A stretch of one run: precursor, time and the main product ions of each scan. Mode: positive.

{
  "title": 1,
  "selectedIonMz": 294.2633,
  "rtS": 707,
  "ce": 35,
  "productMz": [249.1474,275.9596],
  "y": [1000,48]
}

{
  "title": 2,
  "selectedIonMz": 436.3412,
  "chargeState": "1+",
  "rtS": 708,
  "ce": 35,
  "productMz": [150.0783,378.2194,391.4075,392.1536,395.7993,418.7797],
  "y": [39,39,256,1000,73,34]
}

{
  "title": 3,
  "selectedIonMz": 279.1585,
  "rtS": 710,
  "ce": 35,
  "productMz": [149.0132,167.0370,204.7841,221.0615,222.8677,232.9897,237.1599,237.8369,243.2250,261.0961],
  "y": [305,51,1000,49,34,47,52,131,35,183]
}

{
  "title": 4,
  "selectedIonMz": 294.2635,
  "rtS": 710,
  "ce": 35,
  "productMz": [249.1262,276.0359],
  "y": [1000,50]
}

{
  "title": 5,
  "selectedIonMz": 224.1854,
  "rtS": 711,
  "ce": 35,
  "productMz": [178.0349,182.8454,200.8889,204.0455,207.0102,207.9490,209.9439],
  "y": [71,1000,38,32,936,307,31]
}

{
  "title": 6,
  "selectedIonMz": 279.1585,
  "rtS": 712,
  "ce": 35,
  "productMz": [149.0482,167.0879,204.8833,221.1477,237.0855,237.9476,261.0283],
  "y": [399,68,1000,51,37,89,139]
}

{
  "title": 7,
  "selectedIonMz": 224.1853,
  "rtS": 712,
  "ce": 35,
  "productMz": [177.9927,182.8428,200.7594,206.0940,207.0931,208.0492,210.1041],
  "y": [73,1000,78,69,912,250,49]
}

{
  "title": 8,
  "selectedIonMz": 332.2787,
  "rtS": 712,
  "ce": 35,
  "productMz": [241.1763,253.0583,269.1761,272.7112,286.0410,287.2876,288.9277,291.2123,291.9221,304.1301,308.2407,313.9263,314.8946,316.9796],
  "y": [78,72,153,32,156,103,39,62,99,80,48,1000,140,65]
}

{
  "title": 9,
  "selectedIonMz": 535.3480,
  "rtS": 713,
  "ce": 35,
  "productMz": [267.0692,281.0351,518.6823,519.2981],
  "y": [159,387,80,1000]
}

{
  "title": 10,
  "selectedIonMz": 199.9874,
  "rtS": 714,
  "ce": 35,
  "productMz": [158.8806,182.0685,183.0547],
  "y": [1000,34,85]
}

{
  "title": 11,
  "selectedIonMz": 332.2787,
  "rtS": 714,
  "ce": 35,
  "productMz": [125.0899,141.1616,235.1793,243.0122,243.8980,252.8058,268.8244,286.7339,288.1391,289.0224,289.9928,290.7887,296.0526,313.8260,317.1987],
  "y": [52,115,45,36,70,36,131,92,175,86,73,305,51,1000,133]
}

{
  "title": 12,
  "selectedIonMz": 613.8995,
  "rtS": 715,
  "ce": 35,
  "productMz": [357.1420],
  "y": [1000]
}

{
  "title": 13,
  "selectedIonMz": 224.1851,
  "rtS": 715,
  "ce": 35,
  "productMz": [178.0202,182.9510,204.0154,207.0018,207.9648],
  "y": [63,927,31,1000,233]
}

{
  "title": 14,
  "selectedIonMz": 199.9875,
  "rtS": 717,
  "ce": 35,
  "productMz": [111.1015,158.9145,181.2104,183.0197],
  "y": [37,1000,34,96]
}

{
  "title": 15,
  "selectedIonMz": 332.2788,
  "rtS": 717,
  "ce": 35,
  "productMz": [123.0930,211.1017,240.1233,252.7777,254.2644,269.0718,278.2461,278.9609,285.8834,286.9830,288.1904,290.9212,295.9767,308.8371,313.8188,321.8132],
  "y": [46,67,61,31,47,151,101,76,59,97,87,344,51,42,1000,72]
}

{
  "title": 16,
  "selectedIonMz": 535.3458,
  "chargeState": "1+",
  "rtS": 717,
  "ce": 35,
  "productMz": [264.9467,266.9794,281.0856,516.7670,519.3026],
  "y": [38,97,558,40,1000]
}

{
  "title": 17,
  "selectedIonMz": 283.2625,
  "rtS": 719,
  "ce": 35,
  "productMz": [95.0079,96.9400,107.0531,109.0775,121.0349,123.0993,135.0750,149.1588,151.1147,163.1750,165.0210,177.1552,191.1545,212.9854,241.0845,247.2689,265.1282,266.9814],
  "y": [190,60,61,188,111,109,225,115,58,89,53,71,89,68,117,497,1000,151]
}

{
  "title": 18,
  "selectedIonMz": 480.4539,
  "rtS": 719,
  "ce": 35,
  "productMz": [244.0502,338.9809,371.9302,390.8002,421.1868,435.0054,438.8672,451.8132,461.7112,462.5528],
  "y": [191,248,209,783,1000,225,291,714,387,388]
}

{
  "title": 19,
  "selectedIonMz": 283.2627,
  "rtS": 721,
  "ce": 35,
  "productMz": [94.9412,96.9896,106.9854,108.9743,121.0838,123.0936,135.0464,149.1340,151.1064,163.1830,165.1078,185.2221,191.0982,213.2500,241.2082,247.2934,265.2018,266.9860],
  "y": [190,80,57,89,79,66,223,130,51,116,99,53,68,53,105,423,1000,126]
}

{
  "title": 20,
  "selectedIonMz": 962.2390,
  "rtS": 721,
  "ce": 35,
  "productMz": [879.9440,926.5635],
  "y": [757,1000]
}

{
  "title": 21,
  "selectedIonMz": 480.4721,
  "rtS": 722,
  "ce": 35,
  "productMz": [198.1529,199.0469,319.2068,336.3243,372.7050,434.1668,435.7817,463.1424,465.1761],
  "y": [107,155,198,88,1000,259,180,256,336]
}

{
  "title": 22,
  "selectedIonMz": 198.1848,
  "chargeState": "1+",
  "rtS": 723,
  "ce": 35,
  "productMz": [66.9292,68.9449,78.9688,81.0265,82.9717,92.9412,94.9950,97.0465,99.9937,106.9899,109.0218,111.0344,113.9812,121.0545,124.9832,128.0644,156.1145,180.1143],
  "y": [128,445,194,496,1000,311,428,892,223,585,125,306,305,418,169,232,139,179]
}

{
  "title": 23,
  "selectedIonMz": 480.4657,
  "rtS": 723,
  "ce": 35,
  "productMz": [197.1128,310.0354,353.6702,381.8108,419.9967,420.6906,433.9008,453.1783,461.5145,462.7990],
  "y": [212,392,415,249,194,375,1000,415,417,499]
}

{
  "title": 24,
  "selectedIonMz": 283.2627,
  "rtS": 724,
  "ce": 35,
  "productMz": [92.9591,95.0354,97.0432,106.9913,109.1096,111.1035,120.9811,123.1122,134.9893,148.9283,151.0901,177.0778,191.1972,241.0218,241.8250,247.1879,265.1967,267.0896],
  "y": [48,222,67,60,91,52,89,50,167,93,46,40,116,46,40,406,1000,78]
}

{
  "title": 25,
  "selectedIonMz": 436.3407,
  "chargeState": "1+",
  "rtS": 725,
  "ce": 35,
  "productMz": [149.0302,390.9384],
  "y": [36,1000]
}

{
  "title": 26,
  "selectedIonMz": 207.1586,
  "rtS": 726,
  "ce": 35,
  "productMz": [88.9283,101.0324,133.0303,144.9886,151.0498,160.8918,189.1261],
  "y": [223,30,543,314,1000,37,100]
}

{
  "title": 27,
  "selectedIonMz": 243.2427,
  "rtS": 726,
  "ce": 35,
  "productMz": [141.9291,152.8901,157.0124,171.1896,183.1705,185.0138,198.1968,201.0137,201.8894,207.1547,215.0789,225.1154,228.0385],
  "y": [41,47,31,89,46,33,1000,143,199,42,36,716,38]
}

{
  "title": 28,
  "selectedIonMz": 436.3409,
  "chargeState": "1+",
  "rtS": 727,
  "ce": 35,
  "productMz": [148.9018,260.3024,390.2977,391.0444],
  "y": [34,48,60,1000]
}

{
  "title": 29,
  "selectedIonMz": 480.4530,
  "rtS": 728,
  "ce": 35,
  "productMz": [176.9590,283.1159,305.8888,326.1312,385.1911,395.8620,407.9356,434.9892,435.7790,439.0880,442.1183,442.7409,444.2255,444.8790,454.1111,461.6937,462.5382,464.4096],
  "y": [355,597,294,749,357,537,357,813,963,1000,536,282,386,204,326,353,395,866]
}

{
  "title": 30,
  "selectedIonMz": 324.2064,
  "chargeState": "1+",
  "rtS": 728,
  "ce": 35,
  "productMz": [268.1742,269.1412,278.8207,280.0035,307.1071],
  "y": [431,1000,31,56,43]
}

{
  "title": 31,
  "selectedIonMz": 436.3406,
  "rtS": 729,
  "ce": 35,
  "productMz": [149.0163,391.0202],
  "y": [30,1000]
}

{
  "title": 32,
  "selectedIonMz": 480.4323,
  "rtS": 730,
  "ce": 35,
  "productMz": [233.0073,365.1523,373.2087,390.0566,392.9833,421.6743,438.6806,445.1371,458.2642,461.8976,463.8043,465.1217],
  "y": [379,192,387,702,1000,223,448,326,692,638,387,132]
}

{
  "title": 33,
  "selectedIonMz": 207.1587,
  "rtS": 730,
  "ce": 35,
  "productMz": [88.9897,133.0614,144.9768,151.0031,160.9167,189.1172],
  "y": [191,578,317,1000,36,100]
}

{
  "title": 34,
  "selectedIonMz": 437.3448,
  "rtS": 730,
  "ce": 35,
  "productMz": [280.0201,390.9499,392.0921,395.7974,418.5032],
  "y": [54,165,1000,32,59]
}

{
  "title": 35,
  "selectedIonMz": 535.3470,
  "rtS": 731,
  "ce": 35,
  "productMz": [267.1069,281.0854,519.2551],
  "y": [168,390,1000]
}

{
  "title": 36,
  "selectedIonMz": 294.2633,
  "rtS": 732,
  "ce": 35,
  "productMz": [249.0746,252.9267,253.8762,275.7422],
  "y": [1000,55,52,41]
}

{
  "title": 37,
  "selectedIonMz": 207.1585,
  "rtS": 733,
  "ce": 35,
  "productMz": [89.0275,123.0591,133.0173,145.1076,150.9891,161.0373,166.0121,189.1718],
  "y": [177,31,464,241,1000,39,31,112]
}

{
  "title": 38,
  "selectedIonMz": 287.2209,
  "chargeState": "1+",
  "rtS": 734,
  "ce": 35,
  "productMz": [124.8863,148.8607,174.9447,187.2103,188.9390,199.0594,203.0356,213.1465,222.9910,224.9092,245.0479,245.9534,246.8996,251.1168,259.0996,268.9316,269.9472,271.0545],
  "y": [224,224,548,144,241,342,119,109,362,666,121,256,241,244,114,1000,165,146]
}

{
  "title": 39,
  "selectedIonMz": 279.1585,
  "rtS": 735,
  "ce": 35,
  "productMz": [149.0277,167.0035,204.8826,233.0882,234.9614,237.9382,261.0154],
  "y": [228,70,1000,49,41,171,121]
}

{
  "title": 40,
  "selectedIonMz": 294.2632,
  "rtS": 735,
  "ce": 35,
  "productMz": [248.9706,252.8906,276.1012],
  "y": [1000,65,41]
}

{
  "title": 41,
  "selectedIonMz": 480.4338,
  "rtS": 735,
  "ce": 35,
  "productMz": [173.0919,300.3574,393.3061,435.1878,439.0710,443.9776,444.8554,463.4385],
  "y": [221,203,171,375,401,258,409,1000]
}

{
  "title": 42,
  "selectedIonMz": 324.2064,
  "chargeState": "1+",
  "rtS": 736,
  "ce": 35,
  "productMz": [268.1230,278.9251],
  "y": [1000,45]
}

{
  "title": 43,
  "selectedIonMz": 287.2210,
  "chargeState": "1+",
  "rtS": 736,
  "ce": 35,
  "productMz": [123.0568,161.0131,172.8862,174.9876,182.8728,200.9755,223.0798,224.9936,227.1387,229.0992,231.0244,246.0011,248.9702,250.7710,259.1782,268.9875,270.2126,271.1036],
  "y": [298,112,101,379,142,120,281,719,115,83,112,1000,209,256,124,952,177,215]
}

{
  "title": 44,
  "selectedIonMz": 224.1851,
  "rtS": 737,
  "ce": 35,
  "productMz": [164.8836,177.1444,178.1091,182.9167,200.8916,206.1722,207.0467,208.0844,210.0159],
  "y": [36,31,46,1000,52,66,938,265,30]
}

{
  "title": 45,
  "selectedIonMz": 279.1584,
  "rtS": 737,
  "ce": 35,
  "productMz": [149.0378,167.0280,204.8345,221.1819,237.7439,261.0493],
  "y": [383,69,1000,31,93,113]
}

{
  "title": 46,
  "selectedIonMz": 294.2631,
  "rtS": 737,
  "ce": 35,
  "productMz": [249.1429,252.8928,253.9529],
  "y": [1000,66,49]
}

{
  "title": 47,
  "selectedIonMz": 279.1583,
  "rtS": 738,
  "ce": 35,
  "productMz": [148.9509,166.9642,204.8504,221.2228,233.0713,243.1833,251.0618,261.1394],
  "y": [244,85,1000,50,53,38,39,187]
}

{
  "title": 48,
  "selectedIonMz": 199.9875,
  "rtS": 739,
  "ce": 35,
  "productMz": [158.9511,182.0953,183.0702],
  "y": [1000,47,84]
}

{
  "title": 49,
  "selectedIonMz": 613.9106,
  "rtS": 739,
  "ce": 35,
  "productMz": [356.2036,357.1387,358.2563,568.8107,570.0539,572.9391,575.6755,578.0002],
  "y": [741,360,622,203,427,642,378,1000]
}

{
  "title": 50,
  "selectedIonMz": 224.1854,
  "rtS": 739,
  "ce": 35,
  "productMz": [177.9751,182.9095,206.0804,207.0883,207.9781,209.0211],
  "y": [78,1000,36,897,316,32]
}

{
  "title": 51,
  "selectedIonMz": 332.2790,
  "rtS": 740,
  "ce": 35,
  "productMz": [116.9639,209.1740,212.9666,242.9412,256.1458,257.0834,266.0969,269.0211,273.1440,285.1732,287.0737,290.0991,290.9090,295.0139,296.2803,297.0441,314.1576,315.0173],
  "y": [47,57,53,54,114,110,54,103,91,36,281,45,604,70,120,112,1000,75]
}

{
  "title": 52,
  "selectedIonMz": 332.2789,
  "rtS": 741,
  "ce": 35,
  "productMz": [116.1589,199.2330,214.0754,220.0503,254.2092,269.0038,273.0465,286.1562,290.2021,291.0767,296.0265,297.0520,313.9116,315.2602],
  "y": [68,93,45,70,45,211,134,54,104,626,87,170,1000,159]
}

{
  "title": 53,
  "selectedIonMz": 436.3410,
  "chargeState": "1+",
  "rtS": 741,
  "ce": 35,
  "productMz": [391.3346,392.1402,395.7596,418.8696,420.0076],
  "y": [317,1000,49,47,38]
}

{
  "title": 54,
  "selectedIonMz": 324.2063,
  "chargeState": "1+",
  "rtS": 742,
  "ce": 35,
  "productMz": [213.1714,268.0809,269.1189],
  "y": [35,447,1000]
}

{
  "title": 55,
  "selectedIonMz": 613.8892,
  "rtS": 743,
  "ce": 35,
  "productMz": [284.0563,342.2128,410.8350,489.9611,572.6828],
  "y": [1000,744,508,979,943]
}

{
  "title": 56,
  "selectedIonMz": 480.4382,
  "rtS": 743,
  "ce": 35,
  "productMz": [278.1598,405.9496,434.2827,437.9024,438.8055,452.4716,462.0237,463.1428,463.8438,464.7146],
  "y": [158,198,118,194,503,218,1000,423,217,108]
}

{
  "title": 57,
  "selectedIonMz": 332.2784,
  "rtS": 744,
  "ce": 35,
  "productMz": [127.1128,155.0812,240.0240,251.1819,253.2179,253.9843,255.9942,267.3016,269.1034,273.1342,279.1608,286.0166,286.9063,290.8478,292.0073,314.0490,315.0800,317.1671],
  "y": [52,44,124,64,98,89,64,46,61,46,78,110,75,724,119,1000,92,38]
}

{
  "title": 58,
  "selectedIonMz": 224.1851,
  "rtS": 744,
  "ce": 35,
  "productMz": [177.8992,182.8787,200.8814,205.9918,207.1454,208.1032,210.0510],
  "y": [79,958,80,62,1000,205,33]
}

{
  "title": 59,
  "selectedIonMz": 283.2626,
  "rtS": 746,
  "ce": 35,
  "productMz": [94.9810,97.0065,109.0548,121.0384,122.9524,135.1096,137.1592,149.0516,151.0691,163.1102,167.0672,191.1599,199.1542,213.0168,237.0377,247.2213,265.2185,267.1026],
  "y": [189,109,173,102,99,145,62,171,54,87,50,53,51,60,90,534,1000,98]
}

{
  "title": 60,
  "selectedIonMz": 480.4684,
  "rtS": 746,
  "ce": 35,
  "productMz": [319.9495,410.1914,439.9727,443.7126,462.3337,464.2341],
  "y": [339,1000,863,361,364,772]
}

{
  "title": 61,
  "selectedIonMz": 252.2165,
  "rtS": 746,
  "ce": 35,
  "productMz": [117.1291,117.9306,151.0615,195.9940,207.0511,210.8448,220.2431,228.7443,233.9685,234.9234,235.8296],
  "y": [52,46,62,41,1000,303,39,51,388,43,46]
}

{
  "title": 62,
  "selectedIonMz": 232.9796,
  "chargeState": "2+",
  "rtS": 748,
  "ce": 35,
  "productMz": [176.9398,191.7962,209.8106,218.0222],
  "y": [39,1000,125,136]
}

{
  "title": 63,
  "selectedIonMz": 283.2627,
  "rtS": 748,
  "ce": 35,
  "productMz": [95.0713,106.9919,108.9576,111.0979,121.0885,123.0416,135.0344,149.0949,150.9904,155.1288,163.0693,165.0206,176.9079,184.9758,213.1965,247.1538,265.2312,267.1260],
  "y": [172,74,125,53,92,86,123,158,57,42,80,96,44,38,49,487,1000,91]
}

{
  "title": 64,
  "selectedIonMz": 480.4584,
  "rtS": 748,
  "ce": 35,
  "productMz": [300.9380,331.0584,332.1218,398.8905,406.0543,408.2219,422.8926,427.0822,433.8862,435.4051,451.8404,461.9895],
  "y": [190,175,493,187,188,252,321,129,231,349,289,1000]
}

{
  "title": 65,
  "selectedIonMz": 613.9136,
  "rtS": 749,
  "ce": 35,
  "productMz": [223.2665,267.0774,285.3547,355.2520,356.3209,359.1411,518.4765,531.1467,573.0105,575.4644,577.6086],
  "y": [330,720,173,313,370,1000,572,300,977,486,605]
}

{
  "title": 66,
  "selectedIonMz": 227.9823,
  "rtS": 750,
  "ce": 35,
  "productMz": [186.9689,209.0780,210.0800],
  "y": [1000,88,87]
}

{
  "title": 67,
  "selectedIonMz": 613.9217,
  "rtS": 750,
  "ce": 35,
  "productMz": [269.1868,357.1495,480.7899,572.4315,578.7145,597.0476],
  "y": [282,822,333,283,643,1000]
}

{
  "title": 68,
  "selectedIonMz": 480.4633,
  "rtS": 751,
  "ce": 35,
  "productMz": [368.8165,373.2785,383.0313,433.8681,439.0419,439.7094,461.6904,462.7631,464.8284,465.9024],
  "y": [277,590,417,393,367,268,1000,491,318,949]
}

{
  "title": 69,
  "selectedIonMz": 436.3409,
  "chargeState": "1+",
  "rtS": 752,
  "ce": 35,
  "productMz": [148.8883,278.8604,390.9579],
  "y": [49,41,1000]
}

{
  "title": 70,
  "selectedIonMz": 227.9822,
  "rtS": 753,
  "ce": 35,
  "productMz": [186.8745,191.2182],
  "y": [1000,45]
}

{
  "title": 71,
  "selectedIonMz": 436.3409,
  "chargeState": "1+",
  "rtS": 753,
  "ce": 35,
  "productMz": [391.1806,392.0428,409.9381,419.0289],
  "y": [141,1000,33,53]
}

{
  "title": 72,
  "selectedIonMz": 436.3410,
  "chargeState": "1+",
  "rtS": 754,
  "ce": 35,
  "productMz": [390.3032,390.9866],
  "y": [86,1000]
}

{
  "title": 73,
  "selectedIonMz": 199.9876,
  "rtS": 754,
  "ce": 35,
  "productMz": [158.9292,182.0838,183.0945],
  "y": [1000,31,63]
}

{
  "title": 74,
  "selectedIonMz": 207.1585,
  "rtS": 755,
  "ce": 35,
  "productMz": [88.9616,132.9532,144.9767,151.0039,165.8894,189.1360,190.8973],
  "y": [228,526,343,1000,56,133,60]
}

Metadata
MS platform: LTQ-FT (Thermo Fisher Scientific)
Run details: blank injection
Project: LC-MS analysis of parsley
